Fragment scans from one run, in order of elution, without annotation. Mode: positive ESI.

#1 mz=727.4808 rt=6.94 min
[89.064, 49] / [121.070, 27] / [133.091, 100] / [144.083, 23] / [177.120, 51] / [247.216, 60] / [291.244, 44] / [724.460, 62] / [724.963, 53] / [725.468, 28].

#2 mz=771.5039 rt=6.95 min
[89.064, 8] / [133.091, 15] / [144.084, 5] / [177.119, 8] / [247.216, 10] / [291.244, 7] / [768.489, 9] / [768.995, 9] / [769.503, 6] / [771.497, 100].

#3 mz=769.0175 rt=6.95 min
[89.064, 47] / [121.070, 18] / [133.092, 100] / [144.083, 30] / [166.097, 22] / [177.120, 52] / [247.216, 54] / [291.244, 48] / [407.222, 18] / [451.249, 23].

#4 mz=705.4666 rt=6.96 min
[89.065, 8] / [133.092, 12] / [177.121, 6] / [247.218, 8] / [291.245, 6] / [365.153, 4] / [702.449, 11] / [702.953, 8] / [703.454, 4] / [705.459, 100].

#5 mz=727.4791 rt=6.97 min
[89.064, 7] / [133.092, 12] / [144.084, 4] / [177.121, 6] / [247.218, 7] / [291.246, 6] / [724.464, 10] / [724.967, 8] / [725.473, 5] / [727.473, 100].

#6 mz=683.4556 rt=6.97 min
[89.065, 54] / [121.071, 31] / [133.092, 97] / [144.084, 26] / [177.121, 48] / [247.217, 68] / [291.247, 43] / [680.436, 100] / [680.937, 71] / [681.438, 37].

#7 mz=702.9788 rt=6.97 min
[89.064, 50] / [121.071, 29] / [133.092, 100] / [144.084, 29] / [165.098, 20] / [166.099, 25] / [177.120, 52] / [247.218, 60] / [291.246, 46] / [451.252, 25].

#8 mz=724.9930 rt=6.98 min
[89.064, 59] / [121.070, 22] / [133.092, 100] / [144.084, 31] / [166.099, 30] / [177.121, 59] / [188.112, 21] / [247.218, 67] / [291.245, 50] / [407.225, 21].

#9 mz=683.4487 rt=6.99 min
[89.064, 6] / [121.070, 4] / [133.092, 11] / [177.120, 5] / [247.218, 7] / [291.246, 4] / [680.435, 12] / [680.937, 8] / [681.439, 4] / [683.444, 100].

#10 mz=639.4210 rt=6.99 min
[89.064, 6] / [121.071, 4] / [133.092, 9] / [177.120, 5] / [247.217, 7] / [291.246, 4] / [636.406, 15] / [636.909, 10] / [637.411, 5] / [639.416, 100].

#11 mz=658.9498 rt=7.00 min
[89.064, 63] / [121.070, 38] / [133.092, 100] / [144.084, 37] / [147.087, 26] / [166.099, 30] / [177.120, 54] / [247.218, 71] / [291.245, 48] / [451.252, 28].

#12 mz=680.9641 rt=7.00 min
[89.064, 42] / [121.071, 27] / [133.092, 74] / [144.084, 31] / [177.120, 42] / [247.217, 51] / [291.246, 38] / [337.120, 42] / [365.154, 100] / [366.157, 23].

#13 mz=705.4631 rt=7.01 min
[89.064, 8] / [121.070, 4] / [133.092, 11] / [177.120, 6] / [247.217, 7] / [291.245, 4] / [365.153, 7] / [702.451, 10] / [702.951, 7] / [705.459, 100].

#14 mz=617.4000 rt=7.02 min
[89.064, 5] / [121.069, 4] / [133.091, 9] / [177.119, 4] / [247.216, 6] / [291.243, 4] / [614.387, 15] / [614.890, 10] / [615.392, 4] / [617.397, 100].

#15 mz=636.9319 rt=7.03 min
[89.064, 65] / [121.070, 43] / [133.092, 100] / [144.083, 40] / [177.119, 55] / [247.216, 67] / [291.244, 38] / [337.119, 64] / [451.249, 32] / [633.447, 30].

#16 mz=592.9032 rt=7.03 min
[89.064, 67] / [121.069, 54] / [133.091, 100] / [144.083, 35] / [165.097, 26] / [177.120, 56] / [247.215, 75] / [291.245, 50] / [407.221, 34] / [451.250, 33].

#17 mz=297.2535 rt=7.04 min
[81.074, 41] / [93.074, 11] / [95.089, 45] / [107.090, 12] / [109.105, 24] / [127.116, 9] / [135.121, 10] / [155.149, 24] / [169.128, 100] / [170.132, 9].

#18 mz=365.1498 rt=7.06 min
[105.038, 8] / [149.064, 4] / [163.080, 5] / [179.007, 4] / [215.028, 11] / [243.106, 9] / [365.150, 100].

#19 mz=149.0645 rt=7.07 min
[77.041, 19] / [95.052, 28] / [105.040, 100] / [106.045, 5] / [149.065, 18].

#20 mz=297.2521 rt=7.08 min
[81.073, 16] / [95.089, 27] / [109.104, 16] / [121.105, 11] / [141.132, 6] / [169.128, 17] / [169.164, 29] / [183.144, 100] / [184.148, 9] / [251.245, 15].

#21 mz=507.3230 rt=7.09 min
[89.062, 9] / [121.068, 9] / [133.091, 9] / [147.085, 5] / [149.065, 10] / [451.226, 6] / [504.315, 17] / [504.814, 17] / [505.324, 11] / [507.323, 100].

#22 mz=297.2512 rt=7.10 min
[81.073, 18] / [93.073, 17] / [95.089, 33] / [109.105, 22] / [135.120, 15] / [153.133, 28] / [169.164, 28] / [183.143, 100] / [184.147, 14] / [251.244, 21].

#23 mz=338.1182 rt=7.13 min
[105.037, 28] / [207.062, 16] / [215.026, 15] / [338.118, 100].

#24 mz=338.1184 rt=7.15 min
[95.085, 28] / [105.037, 40] / [163.034, 23] / [207.061, 28] / [251.089, 31] / [338.117, 100].

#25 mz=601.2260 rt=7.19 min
[133.090, 3] / [177.119, 2] / [233.086, 20] / [234.090, 2] / [261.117, 2] / [365.151, 3] / [381.108, 25] / [382.111, 6] / [479.183, 3] / [601.226, 100].

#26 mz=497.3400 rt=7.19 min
[89.064, 10] / [133.091, 8] / [241.224, 10] / [415.195, 6] / [433.210, 18] / [451.221, 11] / [494.333, 20] / [494.831, 19] / [495.323, 8] / [497.337, 100].

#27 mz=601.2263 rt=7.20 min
[89.062, 2] / [133.091, 3] / [233.086, 20] / [234.090, 2] / [365.148, 2] / [381.108, 26] / [382.111, 5] / [479.185, 7] / [480.186, 2] / [601.226, 100].

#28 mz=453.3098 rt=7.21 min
[85.105, 4] / [89.063, 7] / [133.091, 8] / [177.120, 3] / [241.227, 6] / [251.089, 4] / [450.298, 33] / [450.804, 24] / [451.302, 5] / [453.309, 100].

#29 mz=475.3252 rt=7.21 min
[89.063, 10] / [133.091, 10] / [144.084, 4] / [177.118, 6] / [251.088, 4] / [449.183, 7] / [472.316, 33] / [472.817, 22] / [473.361, 24] / [475.323, 100].

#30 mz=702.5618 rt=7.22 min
[85.104, 9] / [89.063, 47] / [133.090, 100] / [177.118, 42] / [221.146, 11] / [365.150, 17] / [503.327, 8] / [685.536, 28] / [686.536, 9] / [702.562, 35].

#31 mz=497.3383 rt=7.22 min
[89.064, 8] / [133.090, 7] / [177.119, 7] / [415.198, 4] / [433.212, 4] / [451.225, 3] / [494.329, 22] / [494.833, 16] / [495.331, 6] / [497.339, 100].

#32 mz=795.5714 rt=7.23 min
[133.090, 1] / [793.556, 2] / [795.571, 100].

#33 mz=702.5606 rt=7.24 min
[85.103, 14] / [89.063, 60] / [113.135, 10] / [133.090, 100] / [177.118, 58] / [221.145, 19] / [503.322, 12] / [685.530, 28] / [686.536, 14] / [702.559, 60].

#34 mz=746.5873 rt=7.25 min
[85.104, 12] / [87.048, 8] / [89.063, 39] / [117.094, 9] / [133.090, 100] / [177.118, 62] / [221.146, 18] / [315.296, 10] / [729.562, 25] / [746.588, 63].

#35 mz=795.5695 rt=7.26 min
[133.090, 1] / [177.116, 1] / [792.484, 1] / [792.623, 1] / [793.553, 1] / [795.570, 100].

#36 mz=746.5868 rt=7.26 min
[85.105, 10] / [89.063, 50] / [117.095, 10] / [133.090, 100] / [177.117, 59] / [221.145, 17] / [315.298, 13] / [729.558, 28] / [730.570, 14] / [746.586, 69].

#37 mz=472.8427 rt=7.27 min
[85.104, 24] / [89.063, 66] / [102.071, 15] / [133.091, 100] / [154.090, 31] / [177.118, 49] / [251.085, 19] / [277.101, 18] / [333.196, 15] / [450.299, 26].

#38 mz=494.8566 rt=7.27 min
[85.107, 23] / [89.063, 100] / [102.072, 24] / [133.090, 100] / [144.081, 27] / [177.117, 57] / [241.224, 28] / [251.088, 27] / [289.172, 35] / [492.322, 21].

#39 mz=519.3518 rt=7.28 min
[89.063, 4] / [133.090, 8] / [144.083, 2] / [177.117, 4] / [431.168, 3] / [449.181, 3] / [516.341, 16] / [516.842, 9] / [517.388, 30] / [519.350, 100].

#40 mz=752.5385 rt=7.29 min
[751.536, 100] / [752.538, 39].

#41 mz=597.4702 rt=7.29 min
[85.103, 19] / [89.062, 77] / [133.089, 100] / [134.092, 14] / [177.116, 42] / [221.142, 9] / [233.085, 14] / [381.100, 13] / [428.284, 12] / [595.398, 23].

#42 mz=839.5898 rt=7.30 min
[89.062, 1] / [133.088, 1] / [177.115, 1] / [837.575, 2] / [839.590, 100].

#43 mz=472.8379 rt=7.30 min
[87.047, 21] / [89.061, 86] / [124.085, 26] / [133.088, 100] / [177.117, 72] / [207.060, 22] / [227.109, 22] / [251.084, 32] / [277.106, 32] / [450.296, 38].

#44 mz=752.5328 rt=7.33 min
[751.530, 100] / [752.360, 1] / [752.533, 38].

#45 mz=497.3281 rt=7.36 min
[89.060, 9] / [102.071, 3] / [133.087, 11] / [144.077, 3] / [177.115, 6] / [251.082, 3] / [494.318, 27] / [494.819, 23] / [495.324, 8] / [497.327, 100].

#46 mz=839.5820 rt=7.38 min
[133.087, 1] / [177.113, 1] / [836.633, 1] / [839.583, 100].

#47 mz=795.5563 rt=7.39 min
[133.088, 1] / [795.557, 100].

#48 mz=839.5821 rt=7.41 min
[89.060, 1] / [133.087, 1] / [836.632, 1] / [839.583, 100].

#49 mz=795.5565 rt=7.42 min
[133.088, 1] / [795.557, 100].

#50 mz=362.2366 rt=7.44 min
[89.024, 7] / [163.030, 8] / [207.057, 20] / [233.072, 11] / [251.084, 21] / [271.135, 6] / [277.099, 19] / [321.125, 7] / [340.224, 12] / [362.237, 100].

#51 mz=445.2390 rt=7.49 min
[315.101, 3] / [389.176, 5] / [443.341, 100] / [445.239, 10].

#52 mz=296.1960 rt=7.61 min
[161.067, 41] / [163.030, 19] / [181.040, 23] / [183.081, 30] / [205.093, 27] / [207.056, 62] / [233.072, 34] / [251.082, 69] / [277.100, 44] / [296.196, 100].

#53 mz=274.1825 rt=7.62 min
[139.053, 38] / [148.058, 25] / [161.068, 65] / [163.030, 73] / [181.039, 50] / [183.081, 68] / [207.056, 100] / [233.071, 49] / [251.083, 70] / [274.181, 75].

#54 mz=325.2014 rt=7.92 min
[105.035, 10] / [109.102, 6] / [181.039, 6] / [184.208, 14] / [186.224, 100] / [187.227, 20] / [197.014, 9] / [215.026, 19] / [323.187, 8] / [325.202, 40].

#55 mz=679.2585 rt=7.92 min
[337.107, 49] / [338.111, 9] / [365.139, 100] / [366.142, 22] / [677.488, 73].

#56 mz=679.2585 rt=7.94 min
[337.107, 48] / [338.110, 8] / [365.139, 100] / [366.143, 21] / [677.487, 54].

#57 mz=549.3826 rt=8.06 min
[173.117, 2] / [233.080, 8] / [251.129, 2] / [337.062, 2] / [337.109, 29] / [338.112, 6] / [546.410, 20] / [547.363, 15] / [547.408, 7] / [549.380, 100].

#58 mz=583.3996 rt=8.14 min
[117.093, 4] / [133.087, 3] / [175.137, 3] / [177.111, 2] / [267.158, 4] / [337.105, 4] / [580.390, 4] / [580.893, 4] / [581.394, 4] / [583.397, 100].

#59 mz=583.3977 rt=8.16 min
[117.092, 3] / [177.113, 1] / [267.158, 4] / [337.103, 2] / [389.253, 1] / [505.342, 1] / [580.380, 2] / [580.891, 3] / [581.404, 2] / [583.399, 100].

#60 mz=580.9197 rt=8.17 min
[117.092, 37] / [175.135, 42] / [187.133, 39] / [233.178, 43] / [267.154, 56] / [313.207, 43] / [337.107, 100] / [397.349, 42] / [577.387, 43] / [577.889, 66].

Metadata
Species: Homo sapiens
Acquired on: maXis
Preparation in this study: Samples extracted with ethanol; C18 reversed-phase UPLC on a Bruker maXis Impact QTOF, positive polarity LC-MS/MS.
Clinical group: healthy late preterm infant
Material: oral cavity swab
Method: C18 RP-UPLC maXis Impact positive mode
